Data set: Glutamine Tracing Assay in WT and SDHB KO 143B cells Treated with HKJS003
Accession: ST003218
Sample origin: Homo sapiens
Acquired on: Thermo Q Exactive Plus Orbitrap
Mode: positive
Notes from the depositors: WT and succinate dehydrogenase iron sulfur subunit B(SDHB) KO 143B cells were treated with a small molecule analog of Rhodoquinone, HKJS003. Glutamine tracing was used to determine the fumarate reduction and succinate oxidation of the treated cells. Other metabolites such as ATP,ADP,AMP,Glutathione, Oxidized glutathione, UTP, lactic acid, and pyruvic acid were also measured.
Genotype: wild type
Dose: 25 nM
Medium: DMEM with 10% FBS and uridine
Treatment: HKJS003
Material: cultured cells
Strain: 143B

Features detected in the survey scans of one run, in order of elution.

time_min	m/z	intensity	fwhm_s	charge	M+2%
8.23	229.118	3.9e5	10	-	-
8.23	217.083	3.8e5	18	-	-
8.23	112.071	2.9e5	14	-	-
8.23	148.004	2.7e5	20	-	-
8.25	89.049	3.6e5	11	-	-
8.25	73.790	2.7e5	11	-	-
8.27	332.561	2.8e5	13	-	-
8.27	365.175	2.6e5	20	-	-
8.27	279.102	1.7e5	11	-	-
8.27	92.017	1.7e5	10	-	-
8.30	106.075	3.9e5	13	-	-
8.30	152.087	3.8e5	17	-	-
8.30	90.063	3.0e5	8	-	-
8.32	91.060	3.9e5	14	-	-
8.32	87.049	3.6e5	17	-	-
8.32	151.084	2.7e5	17	-	-
8.32	129.139	2.6e5	60	-	-
8.32	251.034	2.1e5	8	-	-
8.34	136.050	3.5e5	7	-	-
8.34	112.087	2.7e5	58	-	-
8.34	75.056	2.1e5	14	-	-
8.34	89.063	1.6e5	13	-	-
8.37	232.065	2.1e5	14	-	-
8.39	329.136	3.6e5	14	-	-
8.39	686.098	3.4e5	14	-	-
8.39	118.123	1.4e5	17	-	-
8.39	233.077	1.4e5	7	-	-
8.41	250.051	3.9e5	11	-	-
8.41	169.986	2.6e5	7	-	-
8.41	329.149	2.0e5	7	-	-
8.41	112.112	1.9e5	35	-	-
8.41	482.217	1.4e5	6	-	-
8.41	87.092	1.2e5	26	-	-
8.41	759.222	7.9e4	13	-	-
8.44	217.070	2.9e5	9	-	-
8.44	178.074	2.1e5	11	-	-
8.44	124.076	1.5e5	24	-	-
8.44	146.154	1.3e5	20	-	-
8.44	164.120	8.5e4	13	-	-
8.46	246.181	3.2e5	14	-	-
